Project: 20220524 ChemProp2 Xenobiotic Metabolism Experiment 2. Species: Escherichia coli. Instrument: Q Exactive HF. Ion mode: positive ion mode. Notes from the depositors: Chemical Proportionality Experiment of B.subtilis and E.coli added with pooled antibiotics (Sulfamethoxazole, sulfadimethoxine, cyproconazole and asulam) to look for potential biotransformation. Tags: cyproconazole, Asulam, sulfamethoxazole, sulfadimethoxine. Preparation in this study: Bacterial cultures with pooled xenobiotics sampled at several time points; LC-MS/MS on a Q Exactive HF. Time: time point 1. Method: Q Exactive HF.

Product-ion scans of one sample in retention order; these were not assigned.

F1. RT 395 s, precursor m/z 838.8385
749.559,5 362.925,15 333.820,4 229.822,4 226.951,100
224.858,10 158.964,47 90.977,45 69.029,3

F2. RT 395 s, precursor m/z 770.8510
665.566,4 644.770,4 596.762,4 559.966,4 422.157,3
362.925,14 298.862,4 226.951,100 158.964,60 139.160,3
131.004,4 90.977,62 72.046,3

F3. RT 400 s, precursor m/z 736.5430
551.324,8 495.264,11 439.206,5 303.327,6 129.150,3
98.909,3 74.097,100 57.934,2 57.071,14

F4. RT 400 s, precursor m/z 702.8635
530.238,3 362.924,6 303.343,3 303.311,3 294.939,4
226.951,100 158.964,54 90.977,73 89.061,4

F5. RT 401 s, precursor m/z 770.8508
379.937,3 362.929,7 303.326,9 226.951,100 158.964,64
105.037,3 104.107,5 90.977,67 73.993,3

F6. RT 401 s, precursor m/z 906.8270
460.779,5 430.911,10 394.108,5 362.926,21 226.951,100
224.864,13 158.964,44 90.977,33

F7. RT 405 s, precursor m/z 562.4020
433.248,2 377.188,4 321.125,2 303.324,3 218.057,2
218.031,17 74.097,100 57.070,12

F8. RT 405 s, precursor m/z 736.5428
607.385,5 551.325,5 532.568,3 495.264,7 439.205,5
383.139,4 328.111,3 327.076,4 303.317,3 289.768,3
218.104,5 218.078,25 138.125,2 90.977,3 74.097,100
58.970,2 57.071,12

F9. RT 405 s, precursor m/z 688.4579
623.037,6 303.323,15 262.962,5 194.951,5 151.096,5
133.101,20 74.097,100 57.071,11

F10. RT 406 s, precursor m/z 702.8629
463.462,2 362.929,5 333.776,3 303.325,7 290.870,2
226.951,100 158.964,54 122.066,2 90.977,67 89.061,3

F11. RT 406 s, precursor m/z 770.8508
593.425,3 389.051,3 362.925,8 294.938,4 264.909,3
226.951,100 226.926,6 221.176,16 158.964,61 104.107,6
90.977,62 66.057,4

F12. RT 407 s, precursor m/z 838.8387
749.288,4 521.523,4 510.381,4 430.913,9 362.926,19
303.343,9 303.310,4 294.938,7 226.951,100 179.817,4
158.964,51 90.977,55

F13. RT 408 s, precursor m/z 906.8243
362.926,23 226.951,100 224.871,9 158.964,37 90.977,43
70.037,4

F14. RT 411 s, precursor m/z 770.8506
459.146,2 451.203,2 362.924,9 303.328,3 294.940,3
226.951,100 158.964,52 143.851,2 104.107,4 90.977,60
78.086,2

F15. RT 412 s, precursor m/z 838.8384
781.849,3 721.134,4 681.719,4 651.220,3 430.913,4
367.312,3 362.927,20 303.326,4 226.951,100 209.151,4
158.964,55 90.977,52 74.097,4 71.902,3

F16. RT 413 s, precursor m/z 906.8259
623.151,4 430.912,4 362.925,26 294.938,7 271.135,4
268.090,4 226.951,100 158.964,44 142.109,4 90.977,42

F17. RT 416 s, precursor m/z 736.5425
720.920,3 607.384,3 567.179,2 551.332,6 495.264,12
439.203,5 383.139,6 327.075,3 303.340,7 303.305,3
270.976,4 238.204,2 196.107,2 90.977,3 74.097,100
57.071,13

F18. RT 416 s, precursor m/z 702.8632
662.551,2 362.925,7 335.291,3 303.344,3 303.309,4
294.935,3 278.132,3 226.951,100 158.964,67 90.977,77
89.060,2

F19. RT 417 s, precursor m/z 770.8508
728.653,3 362.924,10 303.336,5 226.951,100 158.964,54
108.065,2 104.108,3 90.977,67 74.097,5

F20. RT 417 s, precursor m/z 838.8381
362.925,18 303.317,4 294.937,5 226.951,100 226.926,6
219.092,18 219.067,7 166.857,4 158.964,49 145.030,3
123.951,3 91.048,4 90.977,53 74.978,3 74.097,3

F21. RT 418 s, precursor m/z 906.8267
699.385,4 498.890,5 430.914,8 370.351,5 362.925,23
303.332,9 294.939,6 226.952,100 218.109,40 218.084,6
158.964,47 90.977,43

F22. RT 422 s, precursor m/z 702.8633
362.925,5 303.342,4 303.307,3 294.938,2 226.951,100
158.964,60 90.977,69

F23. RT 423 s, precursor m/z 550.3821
303.337,14 177.787,4 159.902,5 74.097,100 57.070,13

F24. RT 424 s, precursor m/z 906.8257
430.910,9 404.054,3 362.927,20 294.938,7 226.951,100
202.783,3 158.964,50 90.977,36 83.058,3

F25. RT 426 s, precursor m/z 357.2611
357.261,100 303.321,5 127.867,3 88.999,3 62.886,3
62.083,3

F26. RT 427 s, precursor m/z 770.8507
723.109,3 362.925,10 294.939,3 226.951,100 221.049,8
158.964,64 146.140,2 104.107,4 90.977,69 74.097,3
72.029,2

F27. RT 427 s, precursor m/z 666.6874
560.054,5 327.337,15 311.295,5 310.310,100 309.327,23
303.319,5 272.126,5 258.016,4 254.712,4 226.951,12
218.921,39 158.964,8 90.977,20 78.968,4 74.097,14
66.935,4 57.071,5

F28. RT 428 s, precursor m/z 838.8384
797.061,3 786.756,3 594.676,2 430.912,4 362.927,20
294.938,5 226.951,100 158.964,53 108.127,2 103.103,2
90.977,47 74.097,3

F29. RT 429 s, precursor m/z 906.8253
777.292,3 430.915,8 364.275,3 362.927,20 294.936,3
226.951,100 169.804,3 158.964,43 90.977,35

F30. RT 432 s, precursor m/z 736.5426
607.387,4 551.324,7 495.262,9 439.202,9 383.135,6
375.320,2 327.076,3 303.349,3 303.318,3 272.084,2
218.000,8 217.974,17 189.226,2 74.097,100 57.071,15

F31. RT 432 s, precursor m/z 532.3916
532.387,20 329.913,6 199.248,5 167.992,5 146.034,5
90.977,6 74.097,100 57.071,9

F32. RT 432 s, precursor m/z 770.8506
477.127,2 362.927,12 303.346,4 303.308,3 294.938,4
226.951,100 158.964,57 90.977,59

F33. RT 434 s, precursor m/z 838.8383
807.667,3 511.170,3 430.914,5 388.031,2 362.926,18
303.339,3 303.306,3 294.939,4 238.258,3 226.952,100
226.926,5 219.092,18 158.964,49 90.977,45 74.097,3
72.107,2

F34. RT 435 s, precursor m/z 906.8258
430.913,6 362.925,20 303.332,4 294.938,8 256.864,3
226.951,100 226.926,6 206.020,3 158.964,47 90.977,45
74.097,4 74.012,3

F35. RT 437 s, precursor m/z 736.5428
607.386,4 551.328,5 495.267,11 439.201,6 383.136,4
332.673,2 303.344,3 217.982,27 158.964,3 135.002,3
90.977,3 74.097,100 57.071,13

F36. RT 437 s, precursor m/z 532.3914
532.389,29 303.329,11 218.937,11 218.910,37 179.852,6
171.069,7 133.155,7 85.898,6 76.081,6 74.097,100
61.987,6 57.070,11

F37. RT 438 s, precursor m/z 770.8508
362.927,9 294.938,4 226.951,100 158.964,60 104.108,4
90.977,57

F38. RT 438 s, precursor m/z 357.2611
357.261,100 303.347,4 159.186,3 56.913,3

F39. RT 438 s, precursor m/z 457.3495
457.350,100 331.747,6 303.346,7 303.312,10 184.889,11
145.941,6 134.175,5 74.097,7

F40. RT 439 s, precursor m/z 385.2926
385.292,100 224.867,11 224.845,7 101.872,6 83.086,5
